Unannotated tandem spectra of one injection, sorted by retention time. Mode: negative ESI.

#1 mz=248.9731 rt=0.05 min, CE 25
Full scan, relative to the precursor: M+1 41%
(248.9732, 100)
(249.0268, 1)
(248.9197, 1)
(249.0159, 1)
(248.9308, 1)

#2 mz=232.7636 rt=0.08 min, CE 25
(134.8642, 100)
(132.8668, 77)
(232.7635, 54)

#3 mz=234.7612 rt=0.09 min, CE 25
(134.8642, 100)
(234.7611, 50)
(136.8618, 48)
(132.8667, 18)

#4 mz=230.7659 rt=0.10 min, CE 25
(132.8667, 100)
(230.7661, 30)

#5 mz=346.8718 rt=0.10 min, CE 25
(248.9731, 100)
(346.8721, 19)
(257.9384, 2)

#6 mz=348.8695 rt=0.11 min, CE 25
(248.9731, 100)
(348.8696, 20)

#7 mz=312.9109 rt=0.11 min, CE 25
(248.9732, 100)
(114.9351, 98)
(312.9120, 6)
(75.0068, 3)
(248.9995, 3)
(178.8480, 2)

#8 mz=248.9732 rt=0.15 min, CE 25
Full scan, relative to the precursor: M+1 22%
(248.9732, 100)
(249.0266, 1)
(248.9194, 1)
(249.0159, 1)
(248.9315, 1)

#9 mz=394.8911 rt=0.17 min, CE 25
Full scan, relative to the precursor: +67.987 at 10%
(190.9281, 100)
(146.9377, 48)
(248.9726, 31)
(289.7482, 13)
(280.2160, 12)

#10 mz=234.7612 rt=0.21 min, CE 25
(134.8643, 100)
(234.7611, 45)
(136.8618, 44)
(132.8667, 18)

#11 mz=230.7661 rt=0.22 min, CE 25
(132.8667, 100)
(230.7660, 29)

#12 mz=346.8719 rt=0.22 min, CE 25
(248.9731, 100)
(346.8718, 21)
(257.9399, 2)

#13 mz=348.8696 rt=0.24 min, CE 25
(248.9731, 100)
(348.8700, 25)

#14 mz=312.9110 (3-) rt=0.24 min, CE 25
(114.9350, 100)
(248.9731, 92)
(312.9102, 10)
(75.0067, 8)
(87.2646, 4)
(97.4786, 4)
(541.5897, 4)
(619.7777, 4)
(132.6553, 3)
(82.9328, 3)
(301.5587, 3)
(125.4625, 3)
(79.2320, 3)
(89.6132, 3)
(196.5906, 3)
(101.4872, 3)

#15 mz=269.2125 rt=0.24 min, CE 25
(269.2118, 100)
(97.4805, 18)
(97.4749, 14)
(91.6303, 12)
(103.3351, 11)

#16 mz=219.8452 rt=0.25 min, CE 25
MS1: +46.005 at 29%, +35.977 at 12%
(219.8451, 100)
(129.8661, 46)
(160.8415, 29)
(161.8564, 25)
(122.0342, 11)

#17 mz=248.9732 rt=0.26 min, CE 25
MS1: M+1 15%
(248.9731, 100)
(249.0268, 1)
(248.9194, 1)
(249.0158, 1)

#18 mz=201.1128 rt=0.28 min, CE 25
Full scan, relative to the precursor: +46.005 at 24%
(201.1128, 100)
(139.1119, 24)
(183.1027, 13)
(141.8675, 11)
(75.0066, 10)
(157.0860, 10)
(173.0206, 6)
(101.9631, 5)
(188.8190, 5)

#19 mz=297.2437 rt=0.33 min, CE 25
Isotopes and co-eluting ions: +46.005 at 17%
(297.2437, 100)
(97.4774, 34)
(134.8933, 18)
(171.4612, 16)
(89.2406, 14)
(75.8414, 13)
(83.1922, 13)
(75.9794, 12)

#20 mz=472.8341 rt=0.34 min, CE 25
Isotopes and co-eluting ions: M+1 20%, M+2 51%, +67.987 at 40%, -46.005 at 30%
(146.9376, 100)
(97.4807, 93)
(344.3140, 88)
(122.5567, 78)
(330.1539, 69)

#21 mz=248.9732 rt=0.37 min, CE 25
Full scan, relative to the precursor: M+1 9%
(248.9731, 100)
(249.0265, 1)
(248.9193, 1)
(249.0159, 1)

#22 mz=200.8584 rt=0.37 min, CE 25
(200.8585, 100)
(99.9244, 21)

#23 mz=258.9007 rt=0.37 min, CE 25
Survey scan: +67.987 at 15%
(200.8583, 100)
(99.9244, 19)

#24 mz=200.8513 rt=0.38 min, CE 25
(99.9244, 100)

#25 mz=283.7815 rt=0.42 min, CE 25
(283.7814, 100)
(199.8507, 11)
(94.0501, 2)
(211.1599, 2)
(128.1522, 2)
(127.8817, 1)

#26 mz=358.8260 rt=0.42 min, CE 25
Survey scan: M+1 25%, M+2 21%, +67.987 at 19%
(199.8505, 100)
(115.9192, 3)
(300.7843, 2)

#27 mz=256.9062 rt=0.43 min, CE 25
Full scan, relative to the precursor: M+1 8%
(198.8639, 100)
(99.9244, 9)
(97.9298, 8)
(213.8186, 6)
(116.9269, 6)
(198.8339, 3)
(210.9491, 3)

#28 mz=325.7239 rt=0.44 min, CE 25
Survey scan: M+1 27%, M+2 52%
(199.8505, 100)
(197.8566, 7)
(325.7242, 4)
(229.7921, 2)

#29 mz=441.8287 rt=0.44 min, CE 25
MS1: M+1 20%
(197.8559, 100)
(199.8505, 65)
(323.7300, 21)
(400.2697, 13)
(369.0276, 11)
(303.0546, 10)

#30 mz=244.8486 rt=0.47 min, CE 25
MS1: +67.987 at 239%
(200.8585, 100)
(99.9244, 51)
(201.8492, 20)
(186.8632, 9)
(116.9198, 6)
(77.9076, 5)

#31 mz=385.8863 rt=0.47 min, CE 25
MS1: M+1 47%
(199.8505, 100)
(267.7861, 30)
(299.7754, 7)
(95.0549, 4)
(76.0396, 4)
(203.7757, 3)
(175.2020, 3)

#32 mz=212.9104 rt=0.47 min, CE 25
(118.9229, 100)
(212.9104, 80)
(169.0862, 8)
(99.9240, 5)
(169.1214, 5)

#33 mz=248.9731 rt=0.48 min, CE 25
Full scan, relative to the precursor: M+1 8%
(248.9731, 100)
(249.0266, 1)
(248.9194, 1)
(249.0157, 1)

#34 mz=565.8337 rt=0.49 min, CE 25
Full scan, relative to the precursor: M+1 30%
(97.4770, 100)
(353.7166, 75)
(411.4738, 62)
(135.6986, 58)
(273.8744, 56)

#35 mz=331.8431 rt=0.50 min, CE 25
(227.7952, 100)
(245.8063, 24)
(99.9242, 12)
(98.0397, 11)

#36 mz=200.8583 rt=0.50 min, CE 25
(200.8586, 100)
(99.9244, 21)

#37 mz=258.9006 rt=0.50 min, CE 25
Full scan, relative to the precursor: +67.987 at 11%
(200.8584, 100)
(99.9244, 19)

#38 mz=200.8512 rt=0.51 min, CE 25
(99.9244, 100)

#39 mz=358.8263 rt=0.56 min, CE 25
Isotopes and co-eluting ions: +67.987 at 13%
(199.8506, 100)
(115.9191, 2)
(97.4782, 2)
(182.3461, 2)

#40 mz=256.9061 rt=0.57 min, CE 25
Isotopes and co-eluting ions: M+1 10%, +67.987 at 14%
(198.8639, 100)
(97.9301, 10)
(99.9244, 9)
(213.8191, 8)
(116.9269, 5)
(198.8340, 2)

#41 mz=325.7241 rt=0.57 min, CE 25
(199.8505, 100)
(197.8561, 6)
(325.7233, 6)

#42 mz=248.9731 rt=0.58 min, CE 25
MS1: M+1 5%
(248.9732, 100)
(248.9192, 1)
(249.0263, 1)

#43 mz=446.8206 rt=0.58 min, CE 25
(200.8506, 100)
(199.8503, 40)
(226.0882, 7)
(202.8510, 7)

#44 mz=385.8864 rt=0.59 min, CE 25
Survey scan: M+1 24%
(199.8506, 100)
(267.7859, 29)
(242.9052, 5)
(328.7828, 4)
(114.9364, 4)
(148.9507, 4)

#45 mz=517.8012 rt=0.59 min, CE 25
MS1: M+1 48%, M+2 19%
(199.8503, 100)
(200.8586, 79)
(299.7759, 19)
(123.8597, 16)
(309.2779, 15)
(139.1839, 14)
(112.1250, 13)

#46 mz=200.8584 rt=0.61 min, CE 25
(200.8587, 100)
(99.9244, 20)

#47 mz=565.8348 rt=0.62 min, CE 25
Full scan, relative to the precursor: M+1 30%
(353.7147, 100)
(97.4764, 80)
(385.7047, 63)
(158.7013, 53)
(97.4816, 53)
(263.4846, 53)
(76.7357, 52)
(533.8759, 52)
(125.8049, 49)

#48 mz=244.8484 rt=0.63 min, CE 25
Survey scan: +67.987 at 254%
(200.8585, 100)
(99.9245, 57)
(201.8500, 14)
(216.8457, 11)
(116.9198, 9)
(186.8623, 9)

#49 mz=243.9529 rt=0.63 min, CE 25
(115.9193, 100)
(200.8500, 77)
(158.9744, 46)
(215.8458, 42)
(199.8508, 27)
(185.8637, 25)
(225.7985, 20)
(100.9316, 20)
(99.9238, 20)
(183.8553, 15)
(217.9016, 15)
(201.8660, 15)
(116.9270, 10)
(123.8917, 7)
(201.8936, 7)

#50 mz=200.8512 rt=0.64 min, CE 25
(99.9244, 100)

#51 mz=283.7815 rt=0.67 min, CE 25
(283.7815, 100)
(199.8511, 13)
(97.4792, 3)
(170.4978, 1)
(88.3314, 1)
(103.1915, 1)
(103.7369, 1)
(104.5611, 1)

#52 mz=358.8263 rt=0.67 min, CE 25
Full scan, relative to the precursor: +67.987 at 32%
(199.8505, 100)
(300.7856, 4)
(115.9195, 2)
(93.9756, 2)
(200.8585, 2)

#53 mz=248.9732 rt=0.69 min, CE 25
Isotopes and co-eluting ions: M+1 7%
(248.9731, 100)
(248.9193, 1)
(249.0263, 1)
(249.0159, 1)
(248.9316, 1)

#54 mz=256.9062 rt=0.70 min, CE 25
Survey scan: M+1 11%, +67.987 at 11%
(198.8639, 100)
(213.8192, 10)
(97.9299, 8)
(99.9245, 8)
(116.9276, 6)
(198.8329, 4)

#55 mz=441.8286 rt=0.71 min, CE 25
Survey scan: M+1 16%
(197.8562, 100)
(199.8504, 65)
(323.7278, 21)
(144.1099, 10)
(208.1543, 9)
(239.8579, 9)

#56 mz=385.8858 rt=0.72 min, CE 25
(355.4113, 100)
(98.8800, 92)
(152.0056, 90)
(124.8982, 87)
(136.8909, 85)

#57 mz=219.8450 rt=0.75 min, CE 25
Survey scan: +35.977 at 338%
(219.8450, 100)
(160.8412, 45)
(115.9194, 7)
(129.8662, 7)
(88.0390, 5)
(124.8934, 4)
(175.9411, 3)
(161.8561, 3)
(134.8934, 3)
(90.0424, 2)
(100.9321, 2)
(89.0416, 2)
(172.0611, 2)
(148.0864, 2)
(202.8498, 2)
(116.9038, 2)
(175.9178, 2)
(215.8449, 2)

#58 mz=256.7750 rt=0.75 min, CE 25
(256.7766, 100)
(220.8446, 32)
(128.0343, 17)
(239.0672, 15)
(198.8642, 12)
(238.9394, 4)
(194.9496, 4)
(213.0879, 4)
(111.0185, 3)
(99.9236, 3)
(157.0762, 2)
(105.0006, 2)
(184.8567, 2)
(137.0400, 2)

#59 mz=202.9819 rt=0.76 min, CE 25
(173.0560, 100)
(166.8324, 58)
(145.0609, 54)
(165.8357, 42)
(87.0549, 25)
(173.0922, 21)
(169.0610, 16)
(129.0658, 15)
(167.8330, 13)
(123.0440, 10)
(116.9272, 9)
(185.0422, 8)
(157.0607, 7)
(123.8768, 7)
(185.0594, 6)
(125.0707, 6)
(202.9822, 5)
(99.9238, 4)

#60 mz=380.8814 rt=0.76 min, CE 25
(134.8936, 100)
(112.9844, 10)
(306.9919, 6)
(271.0149, 4)
(124.0052, 3)
(308.9904, 3)
(248.2867, 2)
(202.0320, 2)

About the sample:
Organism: Homo sapiens
Instrument: Thermo Q Exactive Orbitrap
This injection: blank or medium control
Genotype: control shRNA (shNC)
Strain: RCC4
Medium: DMEM with 10% fetal bovine serum
Method: negative ion mode
Extract: methanol-chloroform lipid extraction
Material: renal cancer cells
Study: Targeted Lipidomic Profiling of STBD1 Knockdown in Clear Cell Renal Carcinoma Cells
